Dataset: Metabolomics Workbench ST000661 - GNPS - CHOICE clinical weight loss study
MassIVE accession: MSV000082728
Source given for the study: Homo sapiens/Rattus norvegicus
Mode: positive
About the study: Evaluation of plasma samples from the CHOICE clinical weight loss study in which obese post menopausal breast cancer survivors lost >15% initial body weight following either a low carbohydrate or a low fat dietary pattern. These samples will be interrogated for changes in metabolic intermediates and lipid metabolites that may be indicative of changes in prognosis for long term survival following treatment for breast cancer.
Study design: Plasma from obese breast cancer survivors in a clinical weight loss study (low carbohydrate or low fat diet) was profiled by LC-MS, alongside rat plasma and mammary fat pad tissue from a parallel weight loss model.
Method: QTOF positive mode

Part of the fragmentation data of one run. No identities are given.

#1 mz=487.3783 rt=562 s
质荷比 | 相对强度
427.0061 | 100
445.3665 | 75
487.3714 | 69
165.0903 | 64
427.3607 | 59
175.1113 | 45
189.0906 | 41
324.9088 | 41
167.0645 | 29
151.0757 | 25
203.1018 | 24
427.3420 | 23
232.9821 | 23
399.3574 | 23
177.0926 | 20
217.1374 | 17
427.3683 | 16
137.0604 | 13
217.1239 | 11
83.0883 | 10
203.1142 | 5
135.0776 | 4

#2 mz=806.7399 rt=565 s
质荷比 | 相对强度
806.7376 | 100
264.2675 | 15
502.4987 | 11
184.0730 | 6
547.4762 | 5
509.4528 | 5
561.4816 | 4
721.4777 | 3
746.6348 | 2
507.4452 | 2
533.4512 | 2
804.2107 | 1
747.4855 | 1
743.4527 | 1
521.4559 | 1
535.4764 | 1
589.5234 | 1
577.5342 | 1
789.6560 | 1
788.5703 | 1
603.5212 | 1
601.5199 | 1

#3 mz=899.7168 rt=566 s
质荷比 | 相对强度
602.5242 | 100
600.5078 | 66
601.5197 | 56
882.7675 | 49
599.5024 | 34
899.7107 | 16
617.5098 | 7
616.5024 | 6
864.7516 | 5
604.5389 | 4
615.4969 | 4
263.2383 | 3
578.5281 | 3
881.7609 | 3
618.5162 | 3
896.9362 | 2

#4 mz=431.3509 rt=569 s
质荷比 | 相对强度
237.0832 | 100
195.0357 | 68
116.9684 | 22
431.3553 | 12
134.9785 | 4
152.9872 | 2

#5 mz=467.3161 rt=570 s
质荷比 | 相对强度
467.3160 | 100
197.0798 | 56
245.1197 | 14
195.0325 | 9
149.1422 | 9
237.1072 | 9
145.1044 | 5
121.1124 | 4
116.9694 | 4
195.0513 | 4
219.1061 | 3
147.1172 | 2

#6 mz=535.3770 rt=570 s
质荷比 | 相对强度
535.3803 | 100
197.0791 | 41
264.2697 | 20
169.0898 | 5
287.1595 | 5
237.1072 | 4
517.3619 | 4
197.1040 | 4
195.0379 | 4
163.1507 | 3
243.2138 | 3
181.0842 | 2
167.0927 | 2
147.1181 | 2

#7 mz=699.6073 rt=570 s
质荷比 | 相对强度
699.6066 | 100
397.3837 | 48
601.5180 | 24
579.5318 | 17
303.2327 | 7
243.2148 | 5
161.1305 | 5
197.0824 | 4
285.2522 | 3
395.3704 | 3
547.4854 | 2
602.5378 | 2
257.2224 | 2
135.1210 | 2
519.4929 | 2
147.1150 | 2
369.3525 | 2
283.1975 | 1
426.3264 | 1
175.1457 | 1
383.2873 | 1
315.3176 | 1

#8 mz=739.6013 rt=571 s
质荷比 | 相对强度
739.5980 | 100
440.3805 | 11
522.4594 | 10
494.4304 | 10
550.4944 | 10
466.3973 | 9
439.3784 | 7
578.5218 | 7
465.3968 | 6
343.2225 | 5
468.4098 | 4
521.4584 | 4
549.4920 | 3
737.2457 | 3
577.5138 | 2
467.4131 | 2
493.4180 | 2
496.4469 | 1
493.4344 | 1
325.2163 | 1
722.6511 | 1
495.4466 | 1

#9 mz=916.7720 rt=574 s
质荷比 | 相对强度
617.5150 | 100
619.5286 | 47
601.5207 | 41
899.7665 | 27
603.5309 | 23
881.7573 | 6
615.4996 | 6
597.4846 | 5
317.2073 | 5
618.5193 | 4
602.5207 | 4
616.5052 | 4
913.8777 | 4
59.0650 | 3
643.5301 | 3
605.5525 | 3
636.4716 | 2
898.7645 | 2

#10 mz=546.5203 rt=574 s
质荷比 | 相对强度
546.5203 | 100
428.3623 | 99
264.2676 | 60
262.2544 | 32
252.2769 | 17
488.3875 | 17
528.5369 | 15
282.2780 | 15
488.3768 | 14
280.2636 | 11
250.2544 | 10
164.0856 | 4
190.1266 | 3

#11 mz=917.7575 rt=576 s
质荷比 | 相对强度
618.5228 | 100
603.5326 | 63
577.5181 | 55
617.5126 | 53
900.7736 | 41
604.5386 | 35
602.5223 | 31
620.5335 | 28
619.5269 | 27
598.4883 | 12
601.5183 | 11
822.4631 | 11
882.7528 | 11
576.5021 | 10
623.5020 | 9
596.4833 | 9
578.5229 | 9
899.7660 | 9
914.8397 | 9
616.5070 | 8
857.7057 | 8
882.5577 | 7

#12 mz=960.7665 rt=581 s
质荷比 | 相对强度
960.7692 | 100
649.5186 | 59
943.7396 | 11
647.5050 | 6
613.4861 | 5
623.5043 | 4
925.7962 | 4
625.5228 | 3
651.5274 | 2
639.4966 | 2
599.5156 | 2
875.7118 | 1
337.2740 | 1
925.7215 | 1

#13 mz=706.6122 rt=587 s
质荷比 | 相对强度
369.3549 | 100
706.6021 | 99
367.3374 | 33
385.3428 | 18
601.5103 | 11
203.1764 | 10
175.1491 | 9
601.5369 | 9
321.2353 | 8
671.5579 | 7
133.1000 | 7
409.3345 | 6
145.1068 | 5
255.2086 | 5
161.1436 | 5
149.1333 | 4
179.1793 | 4
159.1176 | 4
629.5471 | 4
147.1161 | 3
259.2390 | 3
233.2250 | 3

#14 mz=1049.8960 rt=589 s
质荷比 | 相对强度
1049.9030 | 100
184.0731 | 12
855.7364 | 9
195.0357 | 7
769.6522 | 1
769.6916 | 1
1031.9104 | 1
793.6462 | 1
1046.5535 | 1
989.6896 | 1
659.4547 | 1
879.7576 | 1
854.7276 | 1
964.8222 | 1
936.5568 | 1

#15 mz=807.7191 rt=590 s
质荷比 | 相对强度
807.7181 | 100
510.4613 | 10
59.0641 | 8
184.0726 | 7
507.4382 | 6
562.4883 | 6
576.5094 | 5
561.4850 | 5
550.4940 | 4
509.4474 | 3
59.0719 | 3
773.6396 | 3
575.4998 | 2
537.5001 | 2
535.4547 | 2
534.4270 | 2
521.4562 | 2
790.7039 | 2
547.4962 | 2
534.4580 | 2
533.4573 | 2
562.5150 | 1

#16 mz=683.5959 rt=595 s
质荷比 | 相对强度
683.5971 | 100
427.3594 | 39
445.3681 | 37
409.3279 | 11
165.0887 | 10
203.1036 | 8
579.5406 | 6
219.1434 | 6
231.1378 | 5
191.1058 | 5
578.5715 | 4
177.0915 | 3
217.1152 | 3
205.1213 | 3
385.3456 | 2
445.3985 | 2
427.3817 | 2
163.0744 | 1
578.5308 | 1

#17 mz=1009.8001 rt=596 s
质荷比 | 相对强度
949.7259 | 100
951.7357 | 73
1009.7974 | 41
623.5049 | 12
648.5099 | 4
647.5240 | 3
59.0630 | 2
950.7101 | 2
645.4914 | 2
1006.4807 | 2
924.7352 | 2
851.7083 | 2

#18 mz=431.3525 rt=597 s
质荷比 | 相对强度
237.0826 | 100
195.0354 | 76
116.9684 | 23
134.9789 | 5
431.3524 | 5

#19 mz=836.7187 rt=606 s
质荷比 | 相对强度
563.5031 | 100
577.5171 | 79
184.0738 | 67
537.4872 | 51
549.4876 | 19
591.5375 | 18
551.4991 | 12
562.4949 | 11
59.0642 | 9
535.4699 | 7
565.5159 | 7
538.4939 | 7
576.5110 | 6
539.4952 | 6
564.5070 | 5
536.4797 | 5
834.0826 | 5
819.0209 | 5
561.4823 | 5
185.0799 | 4
576.4949 | 3
818.7055 | 3

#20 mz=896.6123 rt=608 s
质荷比 | 相对强度
575.5039 | 100
599.5037 | 50
879.7437 | 35
623.5027 | 28
601.5200 | 16
597.4875 | 12
287.2367 | 7
337.2736 | 6
313.2739 | 5
269.2269 | 5
203.1792 | 4
625.5189 | 3
861.7345 | 3
893.9294 | 3
263.2370 | 2

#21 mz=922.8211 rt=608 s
质荷比 | 相对强度
625.5199 | 100
601.5146 | 93
905.7597 | 88
599.5036 | 82
600.5070 | 59
649.5145 | 17
573.4886 | 17
623.5051 | 16
575.5043 | 16
651.5363 | 15
313.2738 | 11
887.7498 | 10
627.5349 | 9
648.5077 | 9
919.8592 | 9
314.2784 | 8
337.2730 | 7
203.1792 | 7
577.5118 | 7
287.2364 | 7
576.5086 | 6
269.2269 | 6

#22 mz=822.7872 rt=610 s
质荷比 | 相对强度
549.4833 | 100
577.5149 | 85
523.4706 | 56
524.4759 | 46
548.4774 | 45
576.5078 | 44
525.4789 | 42
547.4733 | 19
551.5019 | 16
575.5045 | 16
605.5413 | 13
521.4528 | 10
522.4594 | 9
604.5407 | 7
805.7197 | 5
520.4436 | 4
550.4894 | 4
579.5225 | 4
603.5388 | 3
519.4411 | 3
820.1393 | 2
264.2408 | 2

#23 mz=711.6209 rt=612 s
质荷比 | 相对强度
445.3695 | 100
711.6268 | 99
427.3750 | 20
165.0972 | 17
427.3562 | 16
217.1233 | 10
428.3691 | 9
203.1090 | 6
191.1070 | 6
151.0749 | 4
157.0984 | 3

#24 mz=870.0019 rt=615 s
质荷比 | 相对强度
855.7469 | 100
613.4857 | 83
599.5038 | 56
575.5035 | 56
589.4812 | 27
574.4854 | 24
851.7536 | 23
543.4765 | 22
548.4854 | 19
615.5038 | 12
277.2147 | 11
851.7047 | 10
589.4992 | 10
589.6020 | 10
588.5886 | 10
587.5008 | 10
577.5289 | 10
852.7203 | 9
547.4839 | 7
313.2854 | 7
184.0741 | 6
613.4466 | 6

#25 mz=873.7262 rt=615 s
质荷比 | 相对强度
576.5074 | 100
600.5081 | 85
575.5046 | 70
856.7495 | 55
599.5045 | 47
578.5225 | 25
574.4917 | 19
577.5189 | 15
573.4880 | 10
602.5218 | 8
838.7370 | 7
871.0002 | 5
263.2366 | 5
601.5205 | 4
313.2737 | 3
261.2214 | 3
855.7437 | 2
264.2405 | 2

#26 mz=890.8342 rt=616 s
质荷比 | 相对强度
890.8217 | 100
576.5059 | 41
600.5059 | 34
575.5040 | 31
599.5077 | 16
591.5378 | 13
578.5225 | 12
264.2689 | 12
586.5939 | 10
577.5240 | 10
856.7501 | 7
603.5317 | 6
574.4844 | 6
617.5433 | 5
602.5266 | 4
263.2362 | 4
573.4930 | 3
601.5228 | 3
593.5501 | 3
592.5490 | 2
873.7623 | 2
339.2901 | 2

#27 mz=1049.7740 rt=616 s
质荷比 | 相对强度
927.7457 | 100
195.0360 | 76
1049.7623 | 48
855.7386 | 12
647.5004 | 7
1046.4703 | 6
702.5535 | 6
575.5029 | 5
649.5177 | 5
116.9691 | 5
702.5776 | 4
597.4861 | 4
904.7116 | 3
673.5224 | 3
671.5134 | 3
701.5374 | 3
623.4862 | 2

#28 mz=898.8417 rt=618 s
质荷比 | 相对强度
601.5203 | 100
599.5051 | 82
881.7629 | 66
603.5351 | 26
575.5057 | 12
625.5208 | 11
863.7519 | 8
263.2379 | 6
895.9414 | 5
597.4902 | 5
339.2903 | 5
337.2745 | 4
261.2220 | 3
265.2532 | 3
577.5203 | 2
245.2269 | 2
549.4882 | 2

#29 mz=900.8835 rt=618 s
质荷比 | 相对强度
601.5183 | 100
603.5312 | 77
883.7717 | 42
602.5242 | 41
600.5084 | 28
599.5043 | 15
605.5424 | 6
604.5400 | 6
865.7596 | 4
627.5309 | 4
263.2375 | 3
577.5117 | 3
576.5078 | 3
339.2889 | 3
897.9287 | 2
265.2529 | 2
626.5239 | 2

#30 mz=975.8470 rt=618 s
质荷比 | 相对强度
654.5543 | 100
958.7936 | 74
653.5502 | 52
626.5239 | 35
625.5198 | 21
676.5421 | 21
652.5401 | 18
628.5376 | 13
675.5355 | 10
627.5309 | 9
651.5331 | 9
339.2901 | 9
678.5543 | 8
702.5499 | 6
203.1800 | 5
940.7826 | 5
972.7170 | 5
389.3098 | 5
287.2352 | 4
269.2268 | 4
340.2934 | 4
315.2663 | 4
